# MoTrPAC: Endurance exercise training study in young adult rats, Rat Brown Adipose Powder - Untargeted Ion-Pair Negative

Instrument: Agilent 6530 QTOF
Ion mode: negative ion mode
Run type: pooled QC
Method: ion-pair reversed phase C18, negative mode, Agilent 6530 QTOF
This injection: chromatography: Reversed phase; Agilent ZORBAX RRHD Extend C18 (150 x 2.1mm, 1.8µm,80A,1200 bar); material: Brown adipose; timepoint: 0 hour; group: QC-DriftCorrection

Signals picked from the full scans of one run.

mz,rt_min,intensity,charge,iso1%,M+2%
785.047,13.47,3.9e3,-,-,-
685.034,13.47,3.7e3,-,-,-
623.021,13.47,3.6e3,-,-,-
827.051,13.47,3.6e3,-,-,-
555.354,13.47,3.5e3,-,-,-
549.018,13.47,3.5e3,-,-,-
1109.125,13.47,3.4e3,-,-,-
831.054,13.47,3.3e3,-,-,-
575.025,13.47,3.2e3,-,-,-
833.054,13.47,3.1e3,-,-,-
851.053,13.47,2.8e3,-,-,-
515.009,13.47,2.8e3,-,-,-
839.055,13.47,2.7e3,-,-,-
867.054,13.47,2.5e3,-,-,-
485.007,13.47,2.5e3,-,-,-
1194.103,13.47,2.4e3,-,-,-
497.011,13.47,2.3e3,-,-,-
875.056,13.47,2.3e3,-,-,-
585.328,13.47,2.2e3,-,-,-
848.060,13.47,2.1e3,-,-,-
638.040,13.47,2.1e3,-,-,-
633.034,13.49,5.1e3,-,-,-
587.021,13.49,5.1e3,-,-,-
663.028,13.49,4.2e3,1,63,-
797.043,13.49,3.4e3,-,-,-
853.051,13.49,3.1e3,-,-,-
869.062,13.49,2.9e3,-,-,-
710.043,13.49,2.8e3,-,-,-
845.056,13.49,2.7e3,-,-,-
662.038,13.49,2.6e3,-,-,-
861.063,13.49,2.5e3,-,-,-
712.045,13.49,2.4e3,-,-,-
507.014,13.49,2.2e3,-,-,-
616.033,13.49,2.2e3,-,-,-
475.002,13.49,1.9e3,-,-,-
316.921,13.50,6.8e3,-,-,-
791.046,13.50,4.4e3,-,-,-
671.036,13.50,4.2e3,-,-,-
679.034,13.50,4.2e3,1,59,-
765.044,13.50,4.2e3,-,-,-
653.029,13.50,3.9e3,-,-,-
561.017,13.50,3.0e3,-,-,-
841.051,13.50,2.9e3,-,-,-
686.040,13.50,2.9e3,-,-,-
658.041,13.50,2.8e3,-,-,-
861.051,13.50,2.6e3,-,-,-
682.032,13.50,2.6e3,-,-,-
688.044,13.50,2.5e3,-,-,-
539.013,13.50,2.4e3,-,-,-
865.058,13.50,2.4e3,-,-,-
879.060,13.50,2.3e3,-,-,-
814.054,13.50,2.2e3,-,-,-
487.003,13.50,2.0e3,-,-,-
822.051,13.50,1.8e3,-,-,-
741.039,13.52,5.3e3,-,-,-
759.039,13.52,4.8e3,1,51,-
751.041,13.52,4.8e3,-,-,-
687.028,13.52,4.7e3,-,-,-
701.038,13.52,4.7e3,1,55,92
755.044,13.52,4.3e3,-,-,-
597.028,13.52,4.1e3,1,52,-
583.021,13.52,3.8e3,1,54,94
797.050,13.52,3.8e3,-,-,-
609.032,13.52,3.8e3,-,-,-
781.046,13.52,3.7e3,-,-,-
801.048,13.52,3.7e3,-,-,-
795.043,13.52,3.6e3,-,-,-
829.053,13.52,3.4e3,-,-,-
559.016,13.52,3.1e3,-,-,-
837.056,13.52,3.1e3,-,-,-
535.013,13.52,3.0e3,-,-,-
857.052,13.52,2.8e3,1,62,-
660.041,13.52,2.7e3,-,-,-
513.008,13.52,2.7e3,-,-,-
718.047,13.52,2.6e3,-,-,-
889.062,13.52,1.8e3,-,-,-
711.035,13.54,5.1e3,-,-,-
665.035,13.54,5.0e3,1,50,-
739.041,13.54,4.9e3,-,-,-
773.041,13.54,4.9e3,-,-,-
721.038,13.54,4.3e3,1,62,-
737.040,13.54,4.2e3,1,59,-
705.033,13.54,4.0e3,1,66,-
649.024,13.54,3.9e3,-,-,-
749.042,13.54,3.9e3,-,-,-
807.045,13.54,3.9e3,-,-,-
809.043,13.54,3.7e3,-,-,-
567.014,13.54,3.4e3,-,-,-
589.019,13.54,3.0e3,-,-,-
732.041,13.54,2.3e3,-,-,-
897.042,13.54,2.1e3,-,-,-
588.024,13.54,2.1e3,-,-,-
810.062,13.54,1.8e3,-,-,-
197.155,13.55,9.3e3,-,-,-
527.297,13.55,7.7e3,1,36,-
464.301,13.55,7.1e3,1,30,-
715.037,13.55,5.2e3,-,-,-
637.020,13.55,4.5e3,-,-,-
695.032,13.55,4.4e3,-,-,-
605.019,13.55,4.3e3,1,47,-
629.030,13.55,4.2e3,1,58,99
753.041,13.55,4.1e3,-,-,-
767.046,13.55,3.8e3,-,-,-
571.021,13.55,3.3e3,1,33,-
847.056,13.55,3.0e3,-,-,-
563.013,13.55,2.8e3,-,-,-
670.032,13.55,2.7e3,-,-,-
678.039,13.55,2.4e3,-,-,-
616.023,13.55,2.4e3,-,-,-
612.029,13.55,2.2e3,-,-,-
698.041,13.55,2.2e3,-,-,-
323.147,13.55,1.9e3,-,-,-
326.121,13.57,5.9e3,-,-,-
733.037,13.57,5.7e3,-,-,-
651.026,13.57,5.6e3,1,44,-
727.034,13.57,4.9e3,-,-,-
707.036,13.57,4.9e3,-,-,-
747.039,13.57,4.8e3,-,-,-
683.033,13.57,4.8e3,1,49,-
745.034,13.57,4.6e3,-,-,-
691.035,13.57,4.3e3,-,-,-
699.030,13.57,4.0e3,-,-,-
815.049,13.57,3.7e3,1,60,85
793.049,13.57,3.7e3,-,-,-
688.033,13.57,3.0e3,-,-,-
720.044,13.57,3.0e3,-,-,-
648.034,13.57,2.9e3,-,-,-
676.044,13.57,2.8e3,-,-,-
734.050,13.57,2.7e3,-,-,-
644.041,13.57,2.6e3,-,-,-
674.037,13.57,2.6e3,-,-,-
875.071,13.57,2.6e3,-,-,-
416.276,13.57,2.6e3,-,-,-
786.054,13.57,2.5e3,-,-,-
656.042,13.57,2.3e3,-,-,-
857.066,13.57,2.2e3,-,-,-
853.062,13.57,2.0e3,-,-,-
842.059,13.57,2.0e3,-,-,-
469.004,13.57,1.8e3,-,-,-
709.035,13.59,5.0e3,-,-,-
787.046,13.59,5.0e3,1,46,-
757.040,13.59,4.7e3,-,-,-
771.046,13.59,4.5e3,-,-,-
763.038,13.59,4.3e3,-,-,-
717.040,13.59,4.2e3,-,-,-
761.042,13.59,4.2e3,-,-,-
779.046,13.59,4.0e3,-,-,-
639.035,13.59,3.8e3,-,-,-
783.052,13.59,3.8e3,-,-,-
635.021,13.59,3.5e3,-,-,-
603.023,13.59,3.2e3,-,-,-
813.055,13.59,3.1e3,-,-,-
818.058,13.59,2.7e3,-,-,-
790.049,13.59,2.6e3,-,-,-
826.049,13.59,2.5e3,-,-,-
650.030,13.59,2.5e3,-,-,-
624.031,13.59,2.3e3,-,-,-
800.058,13.59,2.1e3,-,-,-
608.034,13.59,2.0e3,-,-,-
447.134,13.60,9.3e3,-,-,-
510.130,13.60,5.4e3,-,-,-
775.044,13.60,4.3e3,1,60,95
819.051,13.60,4.3e3,-,-,-
647.024,13.60,4.3e3,-,-,-
769.047,13.60,3.9e3,1,58,-
611.023,13.60,3.2e3,-,-,-
532.112,13.60,3.0e3,-,-,-
617.086,13.60,2.9e3,-,-,-
630.027,13.60,2.3e3,-,-,-
600.021,13.60,2.1e3,-,-,-
828.053,13.60,2.0e3,-,-,-
872.051,13.60,1.9e3,-,-,-
883.065,13.60,1.9e3,-,-,-
625.029,13.62,4.7e3,1,48,-
743.038,13.62,4.6e3,1,67,-
723.039,13.62,4.5e3,-,-,-
725.037,13.62,4.5e3,-,-,-
659.025,13.62,3.8e3,-,-,-
821.050,13.62,3.4e3,1,66,-
716.044,13.62,3.3e3,-,-,-
740.042,13.62,2.8e3,-,-,-
696.037,13.62,2.8e3,-,-,-
634.032,13.62,2.6e3,-,-,-
614.028,13.62,2.6e3,-,-,-
752.054,13.62,2.4e3,-,-,-
859.053,13.62,2.4e3,1,71,-
521.011,13.62,2.4e3,-,-,-
644.032,13.62,2.3e3,-,-,-
794.053,13.62,2.1e3,-,-,-
862.074,13.62,2.0e3,-,-,-
592.036,13.62,2.0e3,-,-,-
881.066,13.62,1.9e3,-,-,-
713.032,13.64,5.6e3,1,51,-
669.027,13.64,5.4e3,-,-,-
701.028,13.64,4.7e3,-,-,-
661.033,13.64,4.5e3,-,-,-
789.044,13.64,4.0e3,-,-,-
667.033,13.64,3.9e3,-,-,-
811.052,13.64,3.8e3,-,-,-
655.019,13.64,3.7e3,-,-,-
545.010,13.64,3.1e3,-,-,-
609.020,13.64,3.1e3,-,-,-
680.036,13.64,3.0e3,-,-,-
646.033,13.64,2.8e3,-,-,-
738.043,13.64,2.7e3,-,-,-
819.059,13.64,2.7e3,-,-,-
551.014,13.64,2.7e3,-,-,-
571.014,13.64,2.6e3,1,52,-
736.052,13.64,2.6e3,-,-,-
766.048,13.64,2.5e3,-,-,-
666.039,13.64,2.4e3,-,-,-
782.050,13.64,2.4e3,-,-,-
718.036,13.64,2.3e3,-,-,-
774.050,13.64,2.3e3,-,-,-
473.269,13.64,2.3e3,-,-,-
854.055,13.64,2.2e3,-,-,-
700.044,13.64,2.1e3,-,-,-
664.355,13.64,2.0e3,-,-,-
732.036,13.64,2.0e3,-,-,-
471.006,13.64,1.9e3,-,-,-
1166.696,13.65,5.6e3,-,-,-
729.039,13.65,5.3e3,1,53,-
697.037,13.65,5.0e3,-,-,-
445.199,13.65,4.5e3,-,-,-
708.037,13.65,3.5e3,-,-,-
633.028,13.65,3.4e3,-,-,-
694.038,13.65,2.7e3,-,-,-
692.043,13.65,2.5e3,-,-,-
808.059,13.65,2.4e3,-,-,-
802.055,13.65,2.1e3,-,-,-
824.052,13.65,2.1e3,-,-,-
796.052,13.65,2.0e3,-,-,-
225.926,13.65,2.0e3,-,-,-
640.039,13.65,1.8e3,-,-,-
996.742,13.67,8.1e3,-,-,-
753.047,13.67,3.7e3,1,61,-
843.053,13.67,3.6e3,1,45,-
653.026,13.67,3.2e3,-,-,-
748.046,13.67,2.8e3,-,-,-
758.047,13.67,2.6e3,-,-,-
835.064,13.67,2.6e3,1,74,-
430.292,13.67,2.6e3,-,-,-
764.050,13.67,2.6e3,-,-,-
776.048,13.67,2.5e3,-,-,-
638.031,13.67,2.5e3,-,-,-
772.051,13.67,2.5e3,-,-,-
654.041,13.67,2.1e3,-,-,-
362.159,13.69,6.2e3,-,-,-
359.185,13.69,3.4e3,-,-,-
780.050,13.69,2.8e3,-,-,-
834.052,13.69,2.8e3,-,-,-
728.040,13.69,2.7e3,-,-,-
583.016,13.69,2.7e3,-,-,-
734.040,13.69,2.5e3,-,-,-
853.052,13.69,2.4e3,-,-,-
830.059,13.69,2.1e3,-,-,-
778.049,13.69,2.1e3,-,-,-
618.020,13.69,1.9e3,-,-,-
807.054,13.70,3.4e3,-,-,-
740.053,13.70,2.7e3,-,-,-
650.029,13.70,2.5e3,-,-,-
756.046,13.70,2.4e3,-,-,-
806.056,13.70,2.4e3,-,-,-
798.051,13.70,2.3e3,-,-,-
698.055,13.70,2.3e3,-,-,-
660.032,13.70,2.2e3,-,-,-
525.005,13.70,2.0e3,-,-,-
840.057,13.70,2.0e3,-,-,-
593.014,13.72,2.9e3,-,-,-
826.042,13.72,2.4e3,-,-,-
820.053,13.72,2.1e3,-,-,-
681.028,13.74,3.9e3,-,-,-
724.042,13.74,2.7e3,-,-,-
732.044,13.74,2.1e3,-,-,-
537.343,13.75,7.9e3,1,29,-
717.028,13.75,3.9e3,-,-,-
603.013,13.75,3.3e3,-,-,-
611.017,13.75,2.7e3,-,-,-
708.044,13.75,2.5e3,-,-,-
752.043,13.75,2.4e3,-,-,-
866.067,13.75,1.9e3,1,83,-
231.943,13.77,5.5e3,-,-,-
633.017,13.77,2.8e3,-,-,-
804.057,13.77,2.2e3,-,-,-
704.040,13.77,2.1e3,-,-,-
1019.704,13.79,7.2e3,1,83,-
838.542,13.79,7.1e3,1,50,-
515.314,13.79,3.9e3,-,-,-
796.497,13.79,3.8e3,-,-,-
525.343,13.79,3.3e3,-,-,-
782.480,13.79,3.1e3,-,-,-
621.361,13.79,2.8e3,-,-,-
627.019,13.79,2.6e3,-,-,-
639.021,13.79,2.5e3,-,-,-
712.412,13.79,2.4e3,-,-,-
445.302,13.79,2.4e3,-,-,-
559.008,13.79,2.2e3,-,-,-
852.063,13.79,2.0e3,-,-,-
507.000,13.79,1.9e3,-,-,-
401.898,13.80,8.6e3,-,-,-
255.160,13.80,3.4e3,-,-,-
709.029,13.80,3.3e3,-,-,-
705.025,13.80,3.0e3,-,-,-
653.016,13.80,2.8e3,-,-,-
726.041,13.80,2.8e3,-,-,-
754.050,13.80,2.8e3,-,-,-
141.017,13.80,2.4e3,-,-,-
702.032,13.80,2.4e3,-,-,-
788.051,13.80,2.4e3,-,-,-
918.227,13.80,2.2e3,-,-,-
827.040,13.80,2.1e3,-,-,-
824.064,13.80,2.0e3,-,-,-
808.050,13.80,2.0e3,-,-,-
632.019,13.80,1.9e3,-,-,-
616.020,13.80,1.9e3,-,-,-
810.052,13.80,1.9e3,-,-,-
817.062,13.80,1.9e3,-,-,-
814.054,13.80,1.8e3,-,-,-
802.059,13.80,1.8e3,-,-,-
876.072,13.80,1.8e3,-,-,-
575.011,13.80,1.8e3,-,-,-
742.043,13.82,2.6e3,-,-,-
323.186,13.82,2.4e3,-,-,-
790.054,13.82,2.1e3,-,-,-
768.048,13.82,2.1e3,-,-,-
692.035,13.82,2.0e3,-,-,-
812.042,13.82,1.9e3,-,-,-
539.003,13.82,1.8e3,-,-,-
964.269,13.84,4.5e3,1,44,-
617.012,13.84,2.8e3,-,-,-
601.014,13.84,2.3e3,-,-,-
551.004,13.84,2.3e3,-,-,-
674.035,13.84,2.0e3,-,-,-
988.268,13.85,4.0e3,1,53,-
697.028,13.85,2.7e3,-,-,-
792.046,13.85,2.5e3,-,-,-
791.042,13.85,2.2e3,-,-,-
718.039,13.85,2.2e3,-,-,-
496.308,13.87,6.5e3,-,-,-
514.360,13.87,2.9e3,-,-,-
472.252,13.87,2.6e3,-,-,-
712.031,13.87,2.2e3,-,-,-
784.062,13.87,2.1e3,-,-,-
287.121,13.89,8.1e3,-,-,-
407.279,13.89,3.6e3,-,-,-
623.005,13.89,2.1e3,-,-,-
777.039,13.89,2.0e3,-,-,-
782.056,13.89,2.0e3,-,-,-
665.021,13.90,2.6e3,-,-,-
1149.046,13.90,2.0e3,-,-,-
1123.008,13.92,3.5e3,-,-,-
475.284,13.92,3.4e3,-,-,-
783.065,13.92,2.0e3,-,-,-
426.261,13.94,3.0e3,-,-,-
788.058,13.94,2.4e3,-,-,-
734.041,13.94,2.2e3,-,-,-
499.286,13.95,8.4e3,1,29,-
868.065,13.95,4.5e3,-,-,-
473.220,13.95,3.2e3,-,-,-
583.266,13.97,2.3e3,-,-,-
391.289,13.97,2.1e3,-,-,-
490.238,13.97,2.1e3,-,-,-
812.022,13.97,1.8e3,-,-,-
411.249,13.99,8.3e3,-,-,-
920.241,14.00,3.8e3,-,-,-
401.337,14.00,2.4e3,-,-,-
1143.056,14.00,2.2e3,-,-,-
695.022,14.00,2.0e3,-,-,-
1077.060,14.00,1.9e3,-,-,-
494.293,14.00,1.8e3,-,-,-
953.043,14.02,4.1e3,1,37,-
1151.060,14.02,2.3e3,-,-,-
1119.051,14.02,2.2e3,-,-,-
1059.040,14.02,2.1e3,-,-,-
919.025,14.02,2.1e3,-,-,-
1137.054,14.02,2.1e3,-,-,-
1087.057,14.02,2.1e3,-,-,-
1081.043,14.02,2.0e3,-,-,-
911.762,14.04,8.5e3,-,-,-
1133.058,14.04,2.4e3,-,-,-
1111.056,14.04,2.3e3,-,-,-
1189.059,14.04,2.3e3,-,-,-
1107.049,14.04,2.2e3,-,-,-
1167.058,14.04,2.1e3,-,-,-
939.031,14.04,2.1e3,-,-,-
1169.057,14.04,2.0e3,-,-,-
1035.038,14.04,1.9e3,-,-,-
996.740,14.07,7.9e3,-,-,-
1166.695,14.07,6.8e3,-,-,-
1053.046,14.07,3.0e3,-,-,-
1039.040,14.07,2.6e3,-,-,-
1057.043,14.07,2.5e3,-,-,-
1055.043,14.07,2.5e3,-,-,-
1163.061,14.07,2.5e3,-,-,-
1135.054,14.07,2.4e3,-,-,-
1109.047,14.07,2.3e3,-,-,-
1113.046,14.07,2.3e3,-,-,-
1181.056,14.07,2.2e3,-,-,-
1069.044,14.07,2.2e3,-,-,-
1029.041,14.07,2.2e3,-,-,-
